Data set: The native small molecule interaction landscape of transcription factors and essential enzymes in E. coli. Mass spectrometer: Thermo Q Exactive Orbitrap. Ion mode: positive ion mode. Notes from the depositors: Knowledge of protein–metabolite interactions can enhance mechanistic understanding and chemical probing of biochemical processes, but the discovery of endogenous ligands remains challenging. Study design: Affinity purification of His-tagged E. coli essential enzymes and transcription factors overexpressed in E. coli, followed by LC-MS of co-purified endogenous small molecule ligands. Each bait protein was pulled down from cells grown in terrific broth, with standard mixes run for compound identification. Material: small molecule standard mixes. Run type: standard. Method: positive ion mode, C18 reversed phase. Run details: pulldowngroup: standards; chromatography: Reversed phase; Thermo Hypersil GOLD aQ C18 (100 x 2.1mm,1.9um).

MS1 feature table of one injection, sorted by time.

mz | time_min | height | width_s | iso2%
342.905 | 0.55 | 8.8e4 | 5 | -
239.967 | 0.55 | 8.8e4 | 4 | -
325.934 | 0.55 | 8.7e4 | 8 | -
236.977 | 0.55 | 8.0e4 | 9 | -
307.874 | 0.55 | 8.0e4 | 6 | -
261.954 | 0.55 | 7.8e4 | 5 | -
193.953 | 0.55 | 6.9e4 | 6 | -
312.876 | 0.55 | 6.1e4 | 13 | -
162.951 | 0.57 | 1.9e5 | 7 | -
347.167 | 0.57 | 1.7e5 | 4 | -
264.584 | 0.57 | 1.5e5 | 9 | -
227.007 | 0.57 | 1.1e5 | 9 | -
176.967 | 0.57 | 1.1e5 | 9 | -
273.999 | 0.57 | 9.8e4 | 10 | -
206.970 | 0.57 | 9.4e4 | 10 | -
389.326 | 0.57 | 9.1e4 | 11 | -
204.965 | 0.57 | 7.9e4 | 5 | -
192.077 | 0.58 | 2.4e5 | 3 | -
313.011 | 0.58 | 2.4e5 | 3 | -
328.046 | 0.58 | 2.4e5 | 4 | -
250.032 | 0.58 | 2.2e5 | 4 | -
324.024 | 0.58 | 2.1e5 | 4 | -
338.999 | 0.58 | 2.0e5 | 4 | -
227.975 | 0.58 | 2.0e5 | 16 | -
407.913 | 0.58 | 2.0e5 | 4 | -
387.903 | 0.58 | 1.9e5 | 9 | -
207.969 | 0.58 | 1.7e5 | 18 | -
485.927 | 0.58 | 1.7e5 | 4 | -
271.105 | 0.58 | 1.3e5 | 3 | -
349.957 | 0.58 | 1.3e5 | 4 | -
348.992 | 0.58 | 1.2e5 | 3 | -
305.993 | 0.58 | 1.1e5 | 4 | -
226.010 | 0.58 | 7.3e4 | 9 | -
155.974 | 0.58 | 7.2e4 | 8 | -
233.463 | 0.58 | 5.4e4 | 5 | -
265.111 | 0.58 | 5.2e4 | 11 | -
223.980 | 0.60 | 1.7e5 | 15 | -
400.895 | 0.60 | 1.5e5 | 9 | -
295.873 | 0.60 | 1.4e5 | 11 | -
312.925 | 0.60 | 1.3e5 | 13 | -
296.881 | 0.60 | 1.2e5 | 12 | -
163.959 | 0.60 | 1.2e5 | 15 | -
427.971 | 0.60 | 9.7e4 | 4 | -
371.892 | 0.60 | 8.7e4 | 9 | -
401.893 | 0.60 | 8.3e4 | 13 | -
219.465 | 0.60 | 8.1e4 | 9 | -
323.869 | 0.60 | 7.1e4 | 9 | -
367.967 | 0.60 | 6.7e4 | 4 | -
322.897 | 0.60 | 6.6e4 | 13 | -
393.862 | 0.60 | 6.5e4 | 7 | -
382.919 | 0.60 | 4.5e4 | 16 | -
345.865 | 0.60 | 3.9e4 | 13 | -
314.847 | 0.60 | 3.7e4 | 15 | -
205.001 | 0.61 | 2.0e5 | 14 | -
342.887 | 0.61 | 1.7e5 | 13 | -
374.896 | 0.61 | 1.7e5 | 10 | -
322.881 | 0.61 | 1.5e5 | 12 | -
283.923 | 0.61 | 1.3e5 | 15 | -
220.129 | 0.61 | 1.1e5 | 7 | -
261.021 | 0.61 | 1.1e5 | 12 | -
327.900 | 0.61 | 1.0e5 | 13 | -
441.804 | 0.61 | 9.0e4 | 15 | -
159.007 | 0.61 | 8.8e4 | 19 | -
180.138 | 0.61 | 8.6e4 | 4 | -
197.957 | 0.61 | 8.2e4 | 26 | -
221.013 | 0.61 | 8.0e4 | 18 | -
326.892 | 0.61 | 8.0e4 | 20 | -
282.935 | 0.61 | 7.7e4 | 7 | -
329.899 | 0.61 | 7.2e4 | 5 | -
386.918 | 0.61 | 6.9e4 | 8 | -
486.801 | 0.61 | 6.7e4 | 12 | -
235.965 | 0.61 | 5.8e4 | 17 | -
166.967 | 0.61 | 5.5e4 | 15 | -
354.924 | 0.61 | 3.9e4 | 13 | -
316.910 | 0.61 | 3.7e4 | 11 | -
247.014 | 0.61 | 3.6e4 | 7 | -
344.897 | 0.61 | 3.5e4 | 6 | -
317.909 | 0.61 | 2.9e4 | 8 | -
157.011 | 0.63 | 2.5e5 | 18 | -
195.960 | 0.63 | 2.0e5 | 28 | -
251.975 | 0.63 | 1.5e5 | 16 | -
298.947 | 0.63 | 1.2e5 | 11 | -
200.952 | 0.63 | 1.1e5 | 28 | -
323.879 | 0.63 | 8.5e4 | 16 | -
276.975 | 0.63 | 7.8e4 | 10 | -
412.850 | 0.63 | 6.6e4 | 10 | -
206.917 | 0.63 | 5.5e4 | 14 | -
205.016 | 0.63 | 3.6e4 | 22 | -
400.031 | 0.65 | 2.3e5 | 5 | -
208.976 | 0.65 | 2.1e5 | 5 | -
328.981 | 0.65 | 2.0e5 | 4 | -
474.998 | 0.65 | 1.9e5 | 4 | -
193.970 | 0.65 | 1.8e5 | 30 | -
546.951 | 0.65 | 1.8e5 | 4 | -
438.995 | 0.65 | 1.8e5 | 4 | -
410.016 | 0.65 | 1.6e5 | 5 | -
192.981 | 0.65 | 1.5e5 | 5 | -
182.942 | 0.65 | 1.4e5 | 14 | -
401.021 | 0.65 | 1.1e5 | 4 | -
199.022 | 0.65 | 9.7e4 | 17 | -
